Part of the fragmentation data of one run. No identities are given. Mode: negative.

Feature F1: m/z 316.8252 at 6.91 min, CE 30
218.890;5 236.906;9 280.848;100 298.857;18

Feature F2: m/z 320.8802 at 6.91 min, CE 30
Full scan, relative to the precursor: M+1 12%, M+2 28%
96.960;3 158.926;3 240.866;2 260.035;2 260.861;100
304.813;2

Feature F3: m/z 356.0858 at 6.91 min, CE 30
60.976;15 96.961;38 148.005;100 278.067;89 279.047;57

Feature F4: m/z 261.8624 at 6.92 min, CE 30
78.960;55 261.866;100

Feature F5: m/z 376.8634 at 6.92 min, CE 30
78.959;9 96.960;11 98.957;6 116.928;13 248.036;4
265.138;3 278.862;25 280.848;40 280.914;4 296.886;4
316.805;3 334.823;6 358.827;100

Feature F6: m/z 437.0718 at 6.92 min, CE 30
86.026;4 96.960;100 114.021;14 148.005;3 159.013;17
169.057;6 179.984;6 238.899;17 256.101;5 282.849;11
290.086;11 298.850;8 377.039;9 418.859;4

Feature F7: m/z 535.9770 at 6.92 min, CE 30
96.958;7 158.933;9 238.893;55 257.084;3 260.872;100
260.897;4 278.876;6 438.003;11 517.953;8 535.971;43

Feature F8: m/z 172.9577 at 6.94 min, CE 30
76.970;6 136.938;100 154.948;13

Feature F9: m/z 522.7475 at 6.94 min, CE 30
238.893;94 440.791;4 442.769;18 460.801;9 522.743;100

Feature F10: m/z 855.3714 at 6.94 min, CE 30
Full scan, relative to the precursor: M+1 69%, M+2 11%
292.726;7 837.362;7 855.376;100

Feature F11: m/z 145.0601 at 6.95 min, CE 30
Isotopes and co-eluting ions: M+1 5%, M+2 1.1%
42.000;50 56.997;100 60.997;73

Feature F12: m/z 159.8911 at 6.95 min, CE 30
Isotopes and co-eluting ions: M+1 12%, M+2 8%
59.016;100 78.958;30

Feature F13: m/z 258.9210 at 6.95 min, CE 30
59.012;25 240.922;100

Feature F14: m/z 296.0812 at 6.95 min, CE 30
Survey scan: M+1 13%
128.037;100 150.019;72 154.067;58 168.026;92 278.063;39

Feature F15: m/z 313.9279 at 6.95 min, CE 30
61.989;100

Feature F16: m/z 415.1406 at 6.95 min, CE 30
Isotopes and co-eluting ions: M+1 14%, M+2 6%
59.012;41 89.025;100

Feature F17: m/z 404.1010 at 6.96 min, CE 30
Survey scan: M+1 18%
61.988;100

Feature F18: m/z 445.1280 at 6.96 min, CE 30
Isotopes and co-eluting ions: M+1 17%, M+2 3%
61.987;100 61.992;45 119.031;7

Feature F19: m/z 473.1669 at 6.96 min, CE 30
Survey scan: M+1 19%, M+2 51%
61.988;10 113.038;22 130.059;40 167.048;32 210.044;12
227.080;25 244.102;85 245.089;13 325.078;23 341.128;100
358.160;16 456.149;93 473.174;45

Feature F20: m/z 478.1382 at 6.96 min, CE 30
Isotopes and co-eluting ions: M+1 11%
45.996;3 61.988;100 395.883;13 460.178;6

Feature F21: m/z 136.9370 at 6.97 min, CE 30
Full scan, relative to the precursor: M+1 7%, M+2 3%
76.970;100

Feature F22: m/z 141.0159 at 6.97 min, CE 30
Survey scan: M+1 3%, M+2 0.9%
59.014;100

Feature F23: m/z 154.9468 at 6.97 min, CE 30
59.014;100 76.971;7 136.937;4

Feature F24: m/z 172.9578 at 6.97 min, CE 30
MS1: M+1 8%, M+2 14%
76.971;11 136.937;100 154.947;10

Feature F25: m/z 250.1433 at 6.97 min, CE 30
61.987;5 179.058;35 250.142;100

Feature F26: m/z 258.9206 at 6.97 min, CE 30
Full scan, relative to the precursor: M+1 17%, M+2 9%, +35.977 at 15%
240.904;100 258.923;69

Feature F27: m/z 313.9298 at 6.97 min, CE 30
61.989;100

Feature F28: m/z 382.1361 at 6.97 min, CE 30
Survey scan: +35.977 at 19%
150.043;73 282.945;100

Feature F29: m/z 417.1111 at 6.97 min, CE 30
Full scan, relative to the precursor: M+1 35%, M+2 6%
59.015;49 72.996;86 197.091;20 241.072;100

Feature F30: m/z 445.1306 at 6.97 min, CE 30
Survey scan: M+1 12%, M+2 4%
61.989;100

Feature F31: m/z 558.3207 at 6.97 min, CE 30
282.849;19 514.296;100 558.326;36

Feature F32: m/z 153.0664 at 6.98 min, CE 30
116.950;100

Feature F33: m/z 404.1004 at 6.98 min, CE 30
61.988;100 228.041;42

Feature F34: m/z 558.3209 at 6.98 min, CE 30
355.098;4 514.305;84 558.326;100

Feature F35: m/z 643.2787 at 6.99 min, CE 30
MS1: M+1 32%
59.016;1 241.098;3 563.127;11 643.271;100

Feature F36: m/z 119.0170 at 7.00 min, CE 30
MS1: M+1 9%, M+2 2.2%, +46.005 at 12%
59.015;100

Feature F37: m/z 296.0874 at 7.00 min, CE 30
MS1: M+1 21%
41.999;100

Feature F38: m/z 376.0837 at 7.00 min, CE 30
200.049;100

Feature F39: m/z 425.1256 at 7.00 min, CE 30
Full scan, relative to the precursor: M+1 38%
59.012;78 61.991;100

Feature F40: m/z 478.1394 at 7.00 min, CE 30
61.987;100

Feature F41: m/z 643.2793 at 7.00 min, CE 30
626.257;9 643.280;100

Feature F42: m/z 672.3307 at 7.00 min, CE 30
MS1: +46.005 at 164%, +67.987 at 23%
672.203;6 672.317;100

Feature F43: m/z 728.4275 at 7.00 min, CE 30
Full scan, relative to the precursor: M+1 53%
684.400;100

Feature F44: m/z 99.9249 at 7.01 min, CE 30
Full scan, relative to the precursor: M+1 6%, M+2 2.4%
45.600;100

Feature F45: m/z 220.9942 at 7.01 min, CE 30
59.012;100 71.017;16 132.981;56

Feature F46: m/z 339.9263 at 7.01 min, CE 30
61.991;2 248.975;100

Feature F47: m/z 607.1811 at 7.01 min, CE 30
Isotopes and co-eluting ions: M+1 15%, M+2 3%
61.988;100 341.097;46 383.111;33 443.144;26

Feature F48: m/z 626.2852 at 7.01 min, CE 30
399.180;30 626.277;100

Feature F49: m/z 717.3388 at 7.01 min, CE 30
687.397;10 717.334;100

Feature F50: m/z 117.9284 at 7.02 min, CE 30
59.015;3 100.927;100

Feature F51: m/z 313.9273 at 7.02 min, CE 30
61.989;100

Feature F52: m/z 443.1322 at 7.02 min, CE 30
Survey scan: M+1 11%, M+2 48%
59.016;6 89.026;19 101.023;20 119.032;22 127.049;28
221.073;100 342.913;15 383.112;16 383.137;16

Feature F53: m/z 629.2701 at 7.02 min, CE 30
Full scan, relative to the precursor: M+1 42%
141.015;3 611.231;2 612.233;11 629.270;100

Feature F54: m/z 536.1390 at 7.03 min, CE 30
61.989;100

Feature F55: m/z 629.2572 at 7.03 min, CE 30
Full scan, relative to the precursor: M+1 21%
258.121;1 483.187;5 498.182;2 566.764;3 595.229;1
597.235;1 611.244;11 612.211;1 612.239;6 629.263;100

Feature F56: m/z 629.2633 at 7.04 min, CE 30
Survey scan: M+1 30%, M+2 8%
141.017;1 240.111;1 258.122;1 352.135;1 370.124;1
386.174;1 465.944;1 466.162;1 498.195;1 594.293;1
611.245;3 612.238;3 629.266;100

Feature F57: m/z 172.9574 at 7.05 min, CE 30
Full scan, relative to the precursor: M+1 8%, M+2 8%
76.971;6 136.937;100 154.947;11

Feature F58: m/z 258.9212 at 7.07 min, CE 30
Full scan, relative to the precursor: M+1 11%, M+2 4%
59.012;5 214.914;100 240.911;82 258.923;50

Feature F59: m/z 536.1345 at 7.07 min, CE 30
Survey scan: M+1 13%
61.995;1 152.993;6 171.006;1 444.082;6 536.139;100

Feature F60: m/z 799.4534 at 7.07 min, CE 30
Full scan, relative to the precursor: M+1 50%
755.430;100 755.467;60

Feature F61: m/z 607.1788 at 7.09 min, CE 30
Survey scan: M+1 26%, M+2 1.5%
61.989;100 141.017;9 265.156;28 281.080;10 341.112;22
383.130;4 425.137;8 480.976;4 528.889;4 545.286;5
607.185;72

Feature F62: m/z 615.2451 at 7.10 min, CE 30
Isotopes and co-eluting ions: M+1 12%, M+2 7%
59.016;1 210.058;1 242.078;1 244.103;1 370.138;2
387.158;2 467.139;1 469.172;1 484.159;4 484.181;1
501.207;2 571.188;1 597.212;1 597.241;2 598.215;4
615.250;100

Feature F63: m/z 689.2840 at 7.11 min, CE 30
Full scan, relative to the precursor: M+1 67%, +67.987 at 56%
141.022;2 407.042;2 467.068;11 605.383;4 689.282;100

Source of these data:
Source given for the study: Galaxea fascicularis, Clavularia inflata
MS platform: ABI Sciex 6600 TripleTOF
Time: 72 h
Method: HILIC, negative mode
Treatment: control (27 °C)
Material: whole coral holobiont
Sample: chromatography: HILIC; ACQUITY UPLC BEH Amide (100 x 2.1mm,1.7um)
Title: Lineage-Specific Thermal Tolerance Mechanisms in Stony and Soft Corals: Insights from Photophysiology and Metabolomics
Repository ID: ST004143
